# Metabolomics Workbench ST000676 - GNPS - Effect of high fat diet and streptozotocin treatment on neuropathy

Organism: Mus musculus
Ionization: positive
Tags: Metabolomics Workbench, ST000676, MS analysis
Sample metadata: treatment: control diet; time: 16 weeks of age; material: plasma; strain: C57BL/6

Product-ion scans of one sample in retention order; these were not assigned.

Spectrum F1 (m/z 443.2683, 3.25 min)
309.2094	62
323.2257	67
327.2224	4
383.2462	26
443.2623	100

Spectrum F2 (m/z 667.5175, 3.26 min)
309.2104	14
323.2256	19
341.2343	1
365.2415	1
383.2502	5
607.4953	21
649.5131	1
667.5189	100

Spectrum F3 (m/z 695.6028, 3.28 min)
351.3081	100
580.5342	24
695.5958	47

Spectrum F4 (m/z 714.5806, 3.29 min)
184.0723	21
367.2822	55
368.2851	86
369.2881	100
370.2891	43
427.3178	16
574.3970	7
613.5259	11
654.1082	6
654.1451	6
654.5295	23
655.1391	7
655.3087	12
655.3342	11
679.5417	7
679.5704	24
697.3575	20
697.3960	7

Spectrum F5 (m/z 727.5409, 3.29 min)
309.2114	10
383.2522	9
443.2656	25
667.5187	100
727.5308	24

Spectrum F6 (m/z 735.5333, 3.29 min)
184.0733	3
331.2107	3
451.2580	12
558.1703	5
574.3937	3
616.1418	3
616.1734	3
616.1909	4
617.1559	10
617.1882	42
675.1564	4
675.2100	9
675.2601	10
675.3404	6
675.4884	5
675.5201	17
675.5571	5
735.5304	100

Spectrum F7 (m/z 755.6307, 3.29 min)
59.0637	7
219.1745	37
329.2480	25
365.1505	3
365.2745	4
367.2815	6
411.2462	69
411.2781	3
660.1212	3
660.1539	3
695.4935	18
695.5174	9
695.5314	5
696.4089	6
699.4086	4
711.5067	5
755.6341	100

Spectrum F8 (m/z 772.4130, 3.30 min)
336.0754	2
428.2907	3
463.2834	2
481.2773	3
488.2216	3
526.2405	2
526.2622	2
554.2393	3
589.4525	2
616.1839	2
698.4320	1
711.4830	2
712.4877	31
714.4645	1
744.4043	4
754.5128	1
772.4155	100

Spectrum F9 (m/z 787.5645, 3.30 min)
184.0678	3
309.2103	12
383.2368	7
401.2551	4
443.2647	66
443.3022	4
635.4903	7
653.5168	3
667.5101	8
727.4418	4
727.4686	7
727.5111	6
727.5345	14
727.5657	4
787.5587	100

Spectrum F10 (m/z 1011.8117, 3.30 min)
667.5151	58
726.4480	4
727.5380	3
727.5676	4
951.6140	6
951.7021	7
951.8027	3
1011.8073	100

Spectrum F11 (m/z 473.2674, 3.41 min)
59.0625	14
88.1099	1
102.1277	6
103.0892	2
103.1312	1
301.1362	2
353.2258	1
410.9629	1
413.2365	1
413.2618	1
413.2798	1
414.2673	4
414.3030	1
432.2414	1
432.2572	1
438.3989	2
473.2625	100

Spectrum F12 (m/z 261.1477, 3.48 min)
54.9874	6
98.9747	100
99.9785	39
158.9904	32
159.0342	22
159.9955	20
160.0364	5
200.0189	16
201.0247	16
201.0578	11
208.1754	33
226.1553	23
244.1573	12
244.1970	12

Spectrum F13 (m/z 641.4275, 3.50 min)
111.0931	4
219.1735	100
301.1352	9
363.2523	11
363.2839	5
581.2779	6
624.3973	4

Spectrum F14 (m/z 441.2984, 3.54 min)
59.0613	5
373.3289	4
378.9734	5
383.3100	50
393.2682	3
406.3455	2
406.3682	2
424.3851	6
441.2979	100

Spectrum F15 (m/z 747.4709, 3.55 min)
177.0936	4
184.0734	4
219.1772	4
276.0973	12
400.1501	7
438.1925	4
438.2110	7
506.1928	34
562.2559	41
600.3136	6
618.3199	100
674.3820	49
730.4294	18
730.4599	13
747.4763	86

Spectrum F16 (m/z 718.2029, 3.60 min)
184.0725	6
616.1781	100
718.2021	23

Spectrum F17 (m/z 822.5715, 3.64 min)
184.0723	1
271.2084	2
325.2552	2
335.2384	3
353.2472	22
371.2575	29
389.2683	32
415.2070	2
431.2437	3
432.2303	2
432.2507	3
547.2991	2
611.4927	3
629.5262	3
646.5427	2
725.3840	2
804.5524	2
822.5718	100

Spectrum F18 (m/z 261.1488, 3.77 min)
59.0663	11
88.1146	9
98.9748	100
140.0009	61
141.0093	28
158.9967	23
159.0290	18
160.0015	77
243.0864	15

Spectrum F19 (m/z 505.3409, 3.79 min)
59.0631	16
115.0871	5
119.0845	2
133.0679	1
133.0883	1
149.0226	6
177.1210	2
280.1673	1
338.2308	2
373.3114	2
392.2837	3
470.3466	2
488.3114	2
496.8873	1
505.3422	100

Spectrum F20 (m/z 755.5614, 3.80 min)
337.2530	6
355.2649	5
462.2665	27
480.2775	100
498.2878	53
738.5297	42
755.5601	55

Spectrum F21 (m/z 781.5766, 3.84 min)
126.0221	4
184.0726	10
337.2517	6
355.2603	5
462.2660	27
480.2791	100
498.2882	52
764.5503	48

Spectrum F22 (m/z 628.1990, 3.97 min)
207.0305	5
223.0631	21
241.0737	5
267.0010	14
281.0512	14
297.0839	8
341.0173	14
355.0717	72
371.1010	100
429.0884	14
445.1203	27
593.1443	4
611.1671	5
628.1954	80

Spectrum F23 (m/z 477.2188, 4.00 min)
117.0089	5
147.0217	5
165.0304	10
183.0408	22
229.0012	54
379.1014	10
417.1592	16
435.1689	100
477.2183	73

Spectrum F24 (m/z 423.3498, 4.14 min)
149.0228	48
149.0497	38
151.0770	50
165.0900	49
177.0897	44
219.1406	35
229.1566	42
265.1830	46
279.1938	38
293.2148	59
321.2430	64
335.2579	100
355.2984	40
373.3166	36
391.3338	43
392.2859	33
405.3315	41
405.3692	82

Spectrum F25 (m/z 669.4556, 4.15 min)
59.0631	8
219.1739	100
279.0932	23
391.3113	8
413.2505	4
413.2690	13
596.3689	51
607.2414	5
616.1791	25
616.2174	10
633.1857	7
652.3597	9

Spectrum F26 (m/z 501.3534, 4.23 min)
59.0625	1
111.0552	1
111.0921	15
148.0131	4
149.0223	1
223.1017	1
301.1416	1
441.2916	2
466.2906	1
484.3505	1
501.3563	100

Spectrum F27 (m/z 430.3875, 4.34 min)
98.0959	1
156.1359	3
174.1475	11
297.2787	11
412.3728	1
413.3578	1
430.3889	100

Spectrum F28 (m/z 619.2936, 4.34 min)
117.0088	1
361.1549	1
417.2188	1
533.2135	1
560.1691	1
560.1873	1
563.2398	2
589.2871	10
619.2939	100

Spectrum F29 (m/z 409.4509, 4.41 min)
149.0230	34
150.0264	17
167.0336	5
168.0377	3
262.1532	2
279.1614	2
280.1606	3
392.2882	35
409.4519	100

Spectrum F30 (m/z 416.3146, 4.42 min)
88.1140	35
107.0484	13
129.0538	10
135.0801	82
147.1194	12
178.1045	13
191.1451	42
193.1209	28
247.2047	35
255.2022	13
287.1626	60
292.8770	11
304.1521	12
339.2314	13
343.2265	100
381.3360	30
398.2745	22
399.3486	77
